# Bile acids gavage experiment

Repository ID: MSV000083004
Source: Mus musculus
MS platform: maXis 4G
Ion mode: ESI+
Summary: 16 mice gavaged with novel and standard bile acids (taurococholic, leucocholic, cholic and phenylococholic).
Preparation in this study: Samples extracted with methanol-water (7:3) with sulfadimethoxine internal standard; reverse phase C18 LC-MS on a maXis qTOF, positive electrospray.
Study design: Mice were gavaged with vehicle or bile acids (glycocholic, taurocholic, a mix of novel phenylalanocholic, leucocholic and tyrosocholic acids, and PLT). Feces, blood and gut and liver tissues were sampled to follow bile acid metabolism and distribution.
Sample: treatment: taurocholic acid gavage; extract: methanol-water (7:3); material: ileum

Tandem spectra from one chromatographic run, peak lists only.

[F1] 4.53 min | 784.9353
m/z | RA
---: | ---:
538.282 | 1000
462.266 | 893
480.277 | 752
498.286 | 667
463.270 | 348
539.279 | 347
516.299 | 331
481.272 | 144
540.278 | 117
517.302 | 112
499.294 | 107
500.287 | 100
520.265 | 97
464.272 | 97
337.254 | 89
482.286 | 87
539.232 | 72
533.329 | 71
571.322 | 70
541.279 | 65
518.301 | 56
279.164 | 51
521.268 | 49
86.102 | 47
357.198 | 43
352.157 | 41
502.258 | 41
227.146 | 36

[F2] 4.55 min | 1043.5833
m/z | RA
---: | ---:
1031.592 | 1000
516.297 | 732
1032.597 | 731
498.289 | 631
1033.589 | 385
480.276 | 349
533.324 | 311
462.268 | 255
517.299 | 244
499.292 | 218
534.330 | 140
518.298 | 118
538.275 | 111
1034.599 | 107
481.276 | 88
463.271 | 87
1013.599 | 68
535.319 | 64
516.242 | 62
1015.596 | 62
1031.492 | 54
519.300 | 44
482.269 | 42
464.272 | 35
539.297 | 35
523.287 | 32
536.266 | 31
1014.595 | 31

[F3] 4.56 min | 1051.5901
m/z | RA
---: | ---:
1031.589 | 1000
516.299 | 697
1032.594 | 677
498.287 | 455
533.326 | 439
480.276 | 345
462.268 | 322
1033.599 | 218
538.276 | 202
534.325 | 199
517.306 | 188
499.287 | 174
1034.607 | 143
481.273 | 96
539.281 | 86
500.284 | 82
535.317 | 76
463.266 | 74
464.263 | 61
518.297 | 56
1035.598 | 40
921.333 | 38
519.306 | 36
536.330 | 31
540.283 | 31
482.283 | 30
145.051 | 29
1036.587 | 29

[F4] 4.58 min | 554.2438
m/z | RA
---: | ---:
554.242 | 1000
213.162 | 120
159.111 | 114
155.087 | 103
502.251 | 99
199.151 | 92
536.244 | 87
136.077 | 71
516.189 | 70
229.155 | 63
148.007 | 61
462.279 | 61
518.229 | 60
228.047 | 59
121.084 | 57
244.174 | 57
200.180 | 56
538.203 | 56
226.118 | 52
130.073 | 51
185.135 | 51
201.160 | 51
216.117 | 51
288.128 | 51
139.074 | 51
233.169 | 51
317.118 | 51
486.250 | 50

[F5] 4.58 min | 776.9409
m/z | RA
---: | ---:
462.265 | 1000
480.276 | 683
498.288 | 644
516.297 | 370
463.269 | 324
499.289 | 224
481.279 | 214
517.302 | 101
337.253 | 98
464.266 | 91
500.290 | 65
482.280 | 59
518.299 | 47
338.255 | 37
538.277 | 21
483.278 | 18
465.268 | 17
319.240 | 17
501.284 | 16
519.295 | 10

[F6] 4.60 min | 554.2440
m/z | RA
---: | ---:
554.245 | 1000
337.258 | 133
345.176 | 120
343.166 | 95
229.156 | 92
462.271 | 90
344.175 | 85
536.224 | 72
463.268 | 71
148.007 | 68
319.243 | 68
161.140 | 66
120.079 | 63
552.230 | 63
180.034 | 59
303.983 | 58
294.176 | 57
215.146 | 57
413.267 | 57
537.217 | 56
211.144 | 55
301.251 | 55
461.250 | 55
175.121 | 54
183.149 | 54
225.159 | 52
245.073 | 52
436.206 | 52

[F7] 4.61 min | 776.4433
m/z | RA
---: | ---:
462.265 | 1000
480.275 | 625
498.286 | 608
516.297 | 333
463.268 | 300
481.278 | 195
499.290 | 184
337.253 | 106
517.299 | 97
464.266 | 89
500.288 | 74
482.274 | 63
538.278 | 32
518.293 | 26
465.270 | 23
338.253 | 19
483.279 | 15

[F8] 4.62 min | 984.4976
m/z | RA
---: | ---:
462.266 | 1000
480.276 | 828
498.286 | 543
463.269 | 379
516.301 | 307
481.279 | 297
517.293 | 129
337.253 | 121
499.289 | 115
464.278 | 91
482.281 | 86
500.291 | 64
462.193 | 60
518.301 | 53
126.025 | 46
465.278 | 33
211.150 | 31
584.279 | 29
469.298 | 28
420.218 | 28
418.217 | 28
959.464 | 27
232.176 | 27
175.107 | 26
498.235 | 26
86.104 | 25
356.169 | 25
320.252 | 25

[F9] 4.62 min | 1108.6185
m/z | RA
---: | ---:
593.332 | 1000
594.331 | 398
591.311 | 356
462.265 | 266
480.272 | 190
595.343 | 105
498.291 | 95
481.276 | 59
499.277 | 53
463.262 | 51
483.300 | 48
516.299 | 45
1031.576 | 44
592.323 | 39
517.304 | 36
1032.606 | 34
463.299 | 33
480.234 | 33
539.275 | 29
593.272 | 29
465.241 | 26
425.243 | 25
464.251 | 25
319.243 | 25
463.221 | 24
538.279 | 23
534.321 | 23
267.174 | 22

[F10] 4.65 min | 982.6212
m/z | RA
---: | ---:
462.263 | 1000
498.287 | 958
480.277 | 836
516.295 | 470
463.266 | 378
499.285 | 214
464.268 | 191
481.276 | 165
517.292 | 129
337.253 | 93
465.257 | 77
482.274 | 66
538.270 | 64
466.251 | 41
99.083 | 39
368.175 | 39
533.320 | 38
723.899 | 38
729.912 | 38
180.076 | 36
279.166 | 35
325.184 | 35
465.209 | 35
611.264 | 35
333.203 | 34
227.151 | 34
469.198 | 33
498.203 | 33

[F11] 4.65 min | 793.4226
m/z | RA
---: | ---:
462.264 | 1000
498.288 | 573
516.297 | 519
480.275 | 470
463.270 | 367
538.275 | 263
539.283 | 217
499.286 | 161
533.323 | 115
481.280 | 105
482.291 | 99
517.300 | 98
537.388 | 96
464.263 | 86
462.209 | 84
518.301 | 84
337.242 | 73
521.269 | 73
229.146 | 68
355.262 | 66
463.319 | 63
227.144 | 60
227.181 | 51
373.269 | 51
419.173 | 51
226.109 | 50
338.256 | 50
173.094 | 47

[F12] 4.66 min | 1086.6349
m/z | RA
---: | ---:
480.276 | 1000
462.268 | 999
498.284 | 647
499.288 | 452
463.273 | 320
464.267 | 244
516.298 | 215
565.394 | 213
481.283 | 208
567.398 | 185
517.299 | 176
566.397 | 155
337.254 | 153
1069.488 | 112
566.357 | 85
500.291 | 84
533.333 | 81
1032.599 | 80
126.025 | 77
140.038 | 76
538.284 | 73
1084.528 | 72
553.326 | 70
482.300 | 69
162.122 | 68
1070.550 | 68
1031.598 | 67
355.256 | 65

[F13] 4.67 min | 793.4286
m/z | RA
---: | ---:
462.267 | 1000
538.284 | 544
498.286 | 543
480.279 | 536
516.294 | 409
463.269 | 242
499.289 | 167
517.297 | 161
539.273 | 155
481.273 | 151
337.251 | 129
533.315 | 127
482.286 | 117
464.274 | 116
520.276 | 78
534.338 | 71
338.250 | 67
145.048 | 52
427.261 | 48
500.316 | 48
240.103 | 46
523.260 | 45
414.268 | 45
540.269 | 43
465.276 | 43
480.213 | 42
777.436 | 41
482.250 | 40

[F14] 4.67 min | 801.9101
m/z | RA
---: | ---:
462.264 | 1000
516.299 | 483
480.276 | 483
498.286 | 467
463.265 | 187
481.277 | 162
517.293 | 162
499.290 | 151
337.253 | 144
538.278 | 139
464.275 | 96
565.400 | 94
482.268 | 79
294.183 | 78
533.319 | 74
352.149 | 73
499.236 | 67
373.260 | 63
462.187 | 61
338.258 | 60
500.297 | 59
291.155 | 55
466.286 | 53
501.294 | 53
518.285 | 53
126.021 | 50
516.172 | 50
571.301 | 50

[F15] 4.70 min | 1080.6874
m/z | RA
---: | ---:
565.396 | 1000
480.273 | 608
498.284 | 485
462.263 | 375
516.300 | 263
566.404 | 240
463.268 | 237
464.269 | 178
481.279 | 134
337.254 | 125
520.269 | 108
567.387 | 101
482.272 | 98
517.295 | 93
564.243 | 76
1060.517 | 72
190.052 | 70
489.262 | 66
565.326 | 65
1034.605 | 65
441.211 | 64
334.084 | 62
533.309 | 62
822.383 | 62
556.324 | 59
589.319 | 59
316.081 | 59
319.241 | 59

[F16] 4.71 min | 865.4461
m/z | RA
---: | ---:
436.216 | 1000
462.264 | 642
535.285 | 578
256.128 | 359
480.276 | 247
536.286 | 236
280.162 | 197
463.271 | 189
553.300 | 176
437.217 | 175
295.138 | 165
610.321 | 158
498.281 | 154
538.286 | 108
445.246 | 107
337.254 | 99
537.297 | 97
410.200 | 96
554.299 | 88
181.099 | 86
454.213 | 81
419.187 | 67
464.275 | 67
701.371 | 66
611.307 | 66
199.108 | 65
318.180 | 65
171.113 | 65

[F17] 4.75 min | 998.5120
m/z | RA
---: | ---:
462.266 | 1000
480.276 | 781
498.287 | 622
463.268 | 310
481.279 | 248
516.300 | 246
499.293 | 181
464.280 | 172
337.250 | 105
482.273 | 97
517.301 | 96
500.297 | 56
465.279 | 44
518.294 | 40
307.193 | 25
463.222 | 24
338.256 | 22
501.292 | 20
452.310 | 20
462.160 | 19
538.277 | 19
227.143 | 19
289.183 | 18
480.193 | 18
483.293 | 16
496.270 | 16
533.320 | 16
137.103 | 14

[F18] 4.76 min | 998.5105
m/z | RA
---: | ---:
462.266 | 1000
480.276 | 679
498.287 | 463
463.269 | 298
481.279 | 187
516.297 | 185
499.290 | 128
337.251 | 94
464.272 | 86
517.299 | 60
482.280 | 47
500.287 | 41
307.185 | 24
465.270 | 24
518.300 | 21
338.251 | 18
496.276 | 17
126.024 | 13
289.178 | 13
483.281 | 11

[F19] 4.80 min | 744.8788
m/z | RA
---: | ---:
147.078 | 1000
260.162 | 988
488.252 | 896
489.255 | 256
462.264 | 238
130.054 | 229
185.167 | 185
342.185 | 143
480.274 | 122
261.165 | 121
213.158 | 101
148.079 | 94
498.283 | 86
490.255 | 74
464.270 | 68
243.134 | 63
229.104 | 59
328.189 | 59
86.102 | 51
186.162 | 48
744.874 | 48
539.293 | 46
463.272 | 45
338.253 | 45
391.202 | 41
741.361 | 40
337.246 | 40
131.056 | 39

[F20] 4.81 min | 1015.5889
m/z | RA
---: | ---:
462.269 | 1000
498.286 | 979
480.278 | 881
516.297 | 408
481.279 | 331
464.277 | 323
463.271 | 277
499.289 | 227
482.285 | 215
517.300 | 140
465.287 | 131
500.285 | 96
337.251 | 90
538.279 | 83
533.323 | 58
496.267 | 52
307.185 | 49
483.290 | 44
534.319 | 38
1015.604 | 38
480.211 | 37
516.243 | 35
466.289 | 34
478.265 | 31
519.295 | 30
289.173 | 28
501.295 | 28
338.255 | 26

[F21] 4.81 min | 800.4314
m/z | RA
---: | ---:
462.266 | 1000
480.272 | 327
263.103 | 283
498.287 | 258
337.255 | 245
463.270 | 235
364.151 | 188
235.106 | 144
516.294 | 142
481.284 | 140
464.274 | 136
538.284 | 109
533.326 | 97
517.292 | 96
539.273 | 85
499.289 | 69
156.080 | 59
338.253 | 57
320.245 | 54
318.150 | 53
126.022 | 52
355.243 | 48
227.173 | 46
476.279 | 46
333.182 | 44
336.143 | 44
110.077 | 43
478.260 | 42

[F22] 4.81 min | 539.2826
m/z | RA
---: | ---:
148.006 | 1000
484.249 | 375
235.108 | 314
120.084 | 258
413.265 | 250
395.254 | 225
502.257 | 172
110.075 | 149
169.100 | 137
485.247 | 119
156.078 | 112
240.135 | 111
412.310 | 99
181.103 | 99
129.106 | 97
121.088 | 92
171.115 | 89
503.264 | 88
126.025 | 72
138.093 | 71
414.266 | 68
128.020 | 68
150.001 | 66
141.104 | 65
266.162 | 64
396.259 | 63
319.135 | 63
520.266 | 61

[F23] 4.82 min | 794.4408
m/z | RA
---: | ---:
462.268 | 1000
538.278 | 539
263.139 | 489
235.106 | 406
419.221 | 352
463.273 | 267
337.255 | 263
480.273 | 253
498.283 | 237
129.107 | 221
221.124 | 220
539.283 | 183
532.305 | 160
263.108 | 157
464.279 | 154
516.291 | 133
514.305 | 115
86.102 | 113
227.148 | 109
299.138 | 107
520.261 | 107
357.242 | 97
503.255 | 97
249.128 | 94
338.254 | 94
502.250 | 94
453.180 | 93
554.231 | 92

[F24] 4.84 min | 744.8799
m/z | RA
---: | ---:
488.252 | 1000
147.081 | 607
260.161 | 502
489.249 | 281
213.160 | 236
462.262 | 225
297.242 | 156
243.131 | 135
229.097 | 122
148.081 | 91
280.238 | 87
480.276 | 87
185.165 | 80
279.236 | 77
333.256 | 75
130.052 | 74
334.251 | 72
215.138 | 64
201.127 | 61
487.757 | 59
497.283 | 57
465.291 | 56
116.078 | 55
464.276 | 55
391.178 | 51
337.253 | 50
86.102 | 49
328.198 | 49

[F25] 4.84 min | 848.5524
m/z | RA
---: | ---:
462.266 | 1000
480.276 | 460
498.283 | 254
463.268 | 226
337.252 | 203
481.281 | 163
464.267 | 88
297.242 | 81
499.294 | 70
516.287 | 68
279.232 | 64
338.252 | 62
808.000 | 56
319.239 | 46
518.303 | 42
298.248 | 34
126.023 | 30
482.289 | 30
319.184 | 29
227.138 | 29
500.285 | 29
333.257 | 27
499.236 | 27
227.178 | 25
173.086 | 24
223.111 | 24
465.277 | 24
250.158 | 23

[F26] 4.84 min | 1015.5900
m/z | RA
---: | ---:
462.264 | 1000
498.284 | 997
480.277 | 919
516.296 | 554
463.269 | 412
464.278 | 347
499.290 | 319
481.280 | 313
482.289 | 204
465.286 | 155
500.298 | 137
517.296 | 130
337.246 | 99
538.281 | 69
483.294 | 60
496.271 | 53
466.267 | 46
518.291 | 45
533.318 | 42
279.240 | 40
338.259 | 38
147.077 | 34
339.262 | 33
502.242 | 32
502.294 | 31
497.280 | 31
551.206 | 30
478.265 | 29

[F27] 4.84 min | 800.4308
m/z | RA
---: | ---:
462.264 | 1000
498.286 | 393
364.147 | 302
263.101 | 282
235.106 | 269
480.275 | 266
516.300 | 264
337.251 | 256
463.275 | 244
481.285 | 202
538.279 | 142
338.253 | 89
319.143 | 88
148.063 | 81
517.308 | 81
283.214 | 74
263.140 | 71
499.284 | 71
255.164 | 70
539.284 | 70
464.264 | 68
264.106 | 65
494.296 | 57
303.072 | 56
500.298 | 56
186.139 | 53
223.073 | 53
236.107 | 53

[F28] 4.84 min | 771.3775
m/z | RA
---: | ---:
462.267 | 1000
303.171 | 335
180.104 | 321
480.277 | 321
337.251 | 296
463.271 | 262
356.132 | 249
498.285 | 152
464.273 | 86
304.175 | 83
481.281 | 77
516.296 | 61
319.245 | 55
338.253 | 55
482.287 | 46
227.145 | 44
468.242 | 42
126.022 | 40
357.146 | 39
465.264 | 38
116.078 | 29
131.087 | 28
462.160 | 27
181.105 | 27
339.256 | 27
189.166 | 26
305.183 | 26
227.171 | 26

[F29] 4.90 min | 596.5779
m/z | RA
---: | ---:
235.107 | 1000
263.102 | 442
129.105 | 170
236.111 | 168
284.171 | 150
240.135 | 142
539.329 | 137
364.148 | 131
169.099 | 106
120.084 | 101
141.104 | 92
110.076 | 86
318.142 | 84
368.190 | 80
355.209 | 80
468.288 | 73
510.263 | 67
264.104 | 59
439.226 | 49
200.105 | 49
462.261 | 48
506.781 | 45
276.135 | 40
271.137 | 39
143.084 | 38
175.090 | 37
540.328 | 37
217.097 | 37

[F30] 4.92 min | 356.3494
m/z | RA
---: | ---:
356.350 | 1000
200.201 | 320
202.215 | 221
184.207 | 134
145.103 | 86
201.201 | 57
173.132 | 45
174.138 | 44
147.120 | 41
95.092 | 39
119.091 | 37
107.088 | 34
229.156 | 32
131.085 | 29
161.136 | 29
119.049 | 27
122.107 | 27
178.096 | 26
175.152 | 26
149.134 | 25
100.082 | 24
130.073 | 24
277.203 | 24
250.177 | 23
268.057 | 23
124.114 | 22
180.034 | 22
202.162 | 22

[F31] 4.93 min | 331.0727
m/z | RA
---: | ---:
228.047 | 1000
194.061 | 172
182.060 | 135
229.051 | 98
167.056 | 80
115.059 | 56
184.041 | 54
86.097 | 49
130.076 | 48
200.056 | 46
127.084 | 45
211.146 | 45
119.083 | 42
166.068 | 42
228.013 | 42
122.105 | 40
186.040 | 39
222.020 | 38
187.067 | 37
148.127 | 37
184.084 | 36
243.035 | 36
134.060 | 34
259.092 | 34

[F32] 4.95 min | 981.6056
m/z | RA
---: | ---:
430.293 | 1000
412.284 | 700
462.264 | 662
466.313 | 662
480.280 | 475
448.303 | 397
498.287 | 360
431.297 | 330
413.286 | 269
337.250 | 196
516.298 | 182
467.320 | 175
463.269 | 163
499.284 | 124
449.309 | 123
481.274 | 103
981.614 | 82
464.276 | 76
517.301 | 73
468.319 | 57
482.293 | 56
500.293 | 56
538.285 | 52
338.254 | 48
501.288 | 40
448.258 | 39
432.292 | 37
518.287 | 37

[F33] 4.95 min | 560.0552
m/z | RA
---: | ---:
504.315 | 1000
522.324 | 959
201.125 | 588
136.078 | 417
229.118 | 398
86.102 | 390
518.293 | 348
129.107 | 326
379.304 | 310
175.121 | 306
505.313 | 225
397.310 | 221
503.296 | 189
523.324 | 188
241.193 | 184
462.261 | 174
215.122 | 172
447.341 | 162
183.115 | 162
260.142 | 161
126.026 | 158
161.137 | 152
519.295 | 148
524.316 | 133
521.305 | 131
558.249 | 131
380.300 | 130
506.316 | 120

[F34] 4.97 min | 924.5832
m/z | RA
---: | ---:
462.266 | 1000
480.276 | 688
922.014 | 448
498.287 | 426
463.268 | 304
516.301 | 206
481.279 | 178
499.291 | 131
923.010 | 121
337.251 | 91
464.266 | 86
482.281 | 56
517.302 | 54
500.294 | 40
518.299 | 32
338.253 | 25
373.273 | 25
355.265 | 23
496.274 | 17
475.165 | 17
520.264 | 15
126.025 | 12
478.255 | 10
383.295 | 10

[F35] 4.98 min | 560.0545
m/z | RA
---: | ---:
504.316 | 1000
136.078 | 954
229.120 | 763
522.324 | 691
201.122 | 679
86.101 | 666
129.105 | 606
518.289 | 505
183.117 | 448
405.209 | 420
505.316 | 398
228.132 | 227
521.323 | 221
230.118 | 188
260.144 | 188
379.296 | 187
251.108 | 181
373.226 | 157
503.309 | 143
104.056 | 141
229.152 | 141
253.193 | 138
524.327 | 135
525.330 | 134
175.123 | 132
257.187 | 130
185.133 | 127
397.304 | 126

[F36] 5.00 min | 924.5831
m/z | RA
---: | ---:
462.266 | 1000
922.011 | 872
480.276 | 631
498.284 | 397
463.267 | 365
923.016 | 251
481.278 | 217
516.298 | 203
337.253 | 152
499.290 | 122
482.275 | 99
464.264 | 80
500.290 | 66
517.302 | 54
373.276 | 36
483.286 | 29
518.303 | 25
339.262 | 24
338.251 | 22
383.300 | 20
480.219 | 20
518.255 | 20
465.272 | 20
355.261 | 19
173.133 | 19
420.225 | 19
921.832 | 19
352.158 | 18

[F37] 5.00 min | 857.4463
m/z | RA
---: | ---:
204.099 | 1000
516.285 | 873
333.137 | 685
446.221 | 567
385.243 | 400
517.283 | 253
816.405 | 221
133.065 | 214
498.276 | 195
357.246 | 193
272.157 | 180
462.262 | 173
488.290 | 169
314.169 | 165
315.127 | 154
440.288 | 144
399.205 | 141
518.288 | 130
559.298 | 109
613.326 | 104
254.150 | 103
414.303 | 103
480.273 | 98
334.147 | 95
205.095 | 94
817.408 | 88
799.414 | 87
386.258 | 86

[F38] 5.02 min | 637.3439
m/z | RA
---: | ---:
235.107 | 1000
263.102 | 646
364.146 | 176
129.105 | 173
240.135 | 149
236.110 | 128
368.192 | 115
120.084 | 113
169.099 | 111
199.105 | 103
264.105 | 98
447.232 | 96
310.174 | 91
191.107 | 76
241.135 | 75
518.271 | 68
337.198 | 63
266.162 | 59
136.078 | 58
631.350 | 57
257.158 | 55
141.103 | 53
175.085 | 49
190.088 | 48
319.129 | 45
318.145 | 45
342.173 | 44
271.138 | 43

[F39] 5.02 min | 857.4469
m/z | RA
---: | ---:
204.099 | 1000
516.281 | 837
333.141 | 475
385.241 | 440
446.223 | 337
417.214 | 211
517.292 | 174
133.063 | 169
462.274 | 138
254.148 | 134
272.161 | 133
498.271 | 126
395.285 | 124
314.164 | 124
488.280 | 123
816.427 | 112
447.215 | 108
518.296 | 103
791.434 | 98
440.283 | 95
463.271 | 92
559.301 | 89
187.076 | 85
205.102 | 84
464.284 | 83
303.162 | 81
538.278 | 81
358.266 | 79

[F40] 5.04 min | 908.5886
m/z | RA
---: | ---:
464.281 | 1000
482.291 | 292
465.284 | 276
480.276 | 136
462.265 | 126
466.281 | 101
498.284 | 87
483.295 | 65
500.301 | 60
463.269 | 56
481.278 | 44
395.289 | 33
501.299 | 28
373.274 | 26
499.290 | 21
484.295 | 17
355.266 | 15
337.252 | 14
339.269 | 13
502.301 | 12
480.331 | 11
485.298 | 11
481.344 | 10

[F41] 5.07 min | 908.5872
m/z | RA
---: | ---:
464.281 | 1000
465.285 | 283
482.290 | 249
483.295 | 74
500.300 | 73
466.283 | 66
480.275 | 42
462.265 | 35
484.294 | 24
501.300 | 24
463.274 | 17
481.279 | 17
395.289 | 16
498.293 | 16
467.284 | 15
373.274 | 13
355.265 | 13
499.297 | 10
339.271 | 10

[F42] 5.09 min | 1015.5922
m/z | RA
---: | ---:
462.266 | 1000
480.276 | 907
498.286 | 807
464.280 | 758
516.298 | 455
482.290 | 407
463.267 | 308
499.289 | 292
500.298 | 285
481.280 | 266
465.284 | 224
517.299 | 158
483.296 | 125
1015.595 | 111
501.300 | 104
466.285 | 75
337.252 | 60
522.281 | 49
518.295 | 43
999.598 | 38
520.275 | 34
496.267 | 23
997.612 | 23
533.328 | 22
538.281 | 21
1000.610 | 21
515.319 | 20
484.287 | 20

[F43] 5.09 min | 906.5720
m/z | RA
---: | ---:
464.280 | 1000
482.292 | 288
465.283 | 252
500.301 | 141
483.296 | 101
466.280 | 80
480.277 | 78
462.265 | 65
498.279 | 52
481.282 | 35
501.310 | 26
484.292 | 25
339.271 | 21
499.290 | 19
407.274 | 19
463.278 | 17
208.062 | 15
371.262 | 15
480.335 | 15
502.289 | 14
389.260 | 13
126.026 | 11
373.278 | 11

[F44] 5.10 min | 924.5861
m/z | RA
---: | ---:
922.009 | 1000
462.265 | 498
480.276 | 303
464.280 | 240
923.018 | 238
498.286 | 178
465.283 | 147
482.289 | 145
463.270 | 108
499.288 | 100
500.295 | 86
516.297 | 79
522.279 | 68
481.282 | 61
517.325 | 57
337.258 | 55
483.290 | 53
504.274 | 31
501.302 | 30
523.281 | 27
299.135 | 24
466.275 | 22
486.265 | 22
379.291 | 20
339.263 | 20
502.302 | 20
520.270 | 20
518.330 | 18

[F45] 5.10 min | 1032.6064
m/z | RA
---: | ---:
498.286 | 1000
480.275 | 889
462.267 | 809
516.298 | 767
464.283 | 453
499.288 | 319
500.297 | 297
463.272 | 255
481.276 | 231
517.303 | 217
482.286 | 216
538.279 | 181
465.284 | 167
522.283 | 122
1015.590 | 118
501.308 | 115
533.319 | 95
1016.585 | 94
518.301 | 91
483.300 | 78
531.217 | 55
520.270 | 53
516.236 | 46
534.337 | 45
539.283 | 40
337.245 | 38
523.290 | 37
1013.581 | 37

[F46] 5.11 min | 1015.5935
m/z | RA
---: | ---:
462.265 | 1000
480.276 | 892
464.279 | 785
498.286 | 646
482.290 | 372
500.299 | 331
516.296 | 305
463.267 | 255
481.278 | 243
499.290 | 223
465.283 | 213
483.298 | 121
517.298 | 83
501.301 | 73
337.251 | 69
1015.593 | 69
466.284 | 48
522.291 | 44
484.293 | 39
518.297 | 37
502.301 | 28
520.268 | 27
338.256 | 24
999.599 | 21
467.284 | 18
538.280 | 17
319.242 | 17
504.269 | 15

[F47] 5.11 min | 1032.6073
m/z | RA
---: | ---:
498.286 | 1000
462.266 | 874
480.276 | 771
516.295 | 677
464.276 | 454
500.302 | 329
499.282 | 253
482.290 | 251
463.268 | 234
517.304 | 214
481.280 | 190
465.284 | 189
538.279 | 153
522.283 | 128
531.214 | 121
337.252 | 114
1015.603 | 110
533.323 | 104
501.304 | 100
518.301 | 87
1016.613 | 76
502.308 | 56
483.294 | 51
466.287 | 44
521.268 | 43
480.164 | 32
453.353 | 31
999.606 | 30

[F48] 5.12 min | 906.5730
m/z | RA
---: | ---:
464.281 | 1000
482.291 | 346
465.285 | 294
500.301 | 282
480.276 | 114
501.302 | 80
466.280 | 72
462.267 | 46
483.301 | 46
463.270 | 32
498.272 | 30
484.289 | 27
215.181 | 25
499.285 | 23
339.263 | 22
86.097 | 21
481.285 | 20
462.323 | 18
126.027 | 17
480.336 | 16
243.177 | 15
169.129 | 15
229.162 | 15
285.186 | 13
202.127 | 13
591.719 | 13
246.177 | 12
465.196 | 12

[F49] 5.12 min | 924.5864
m/z | RA
---: | ---:
922.010 | 1000
462.263 | 313
923.016 | 231
480.277 | 195
464.282 | 182
498.288 | 137
482.289 | 105
516.293 | 79
481.276 | 61
463.270 | 60
500.304 | 47
465.283 | 43
499.291 | 40
337.252 | 31
522.279 | 30
483.290 | 22
517.298 | 18
230.114 | 16
379.286 | 15
502.311 | 15
518.323 | 14
462.206 | 14
466.285 | 14
501.341 | 11
229.159 | 11

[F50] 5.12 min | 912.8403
m/z | RA
---: | ---:
500.301 | 1000
501.304 | 840
464.282 | 733
465.287 | 556
482.290 | 388
483.292 | 362
502.301 | 289
484.292 | 140
466.284 | 87
467.288 | 87
379.305 | 84
503.297 | 69
516.303 | 50
517.285 | 44
395.295 | 40
504.293 | 38
416.232 | 38
373.286 | 34
485.286 | 33
413.300 | 32
498.276 | 32
380.304 | 32
711.386 | 31
538.280 | 31
396.243 | 30
490.289 | 30
747.058 | 30
223.166 | 29

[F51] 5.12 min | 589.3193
m/z | RA
---: | ---:
220.097 | 1000
221.099 | 168
333.181 | 101
116.073 | 77
176.109 | 76
199.181 | 60
177.107 | 53
334.187 | 47
86.102 | 46
289.163 | 46
361.178 | 41
222.097 | 40
85.035 | 39
121.106 | 38
229.153 | 38
167.073 | 37
159.093 | 37
137.055 | 34
290.152 | 33
243.123 | 29
263.147 | 29
411.249 | 29
298.153 | 29
82.073 | 29
201.125 | 29
466.326 | 28
290.187 | 27
291.169 | 27
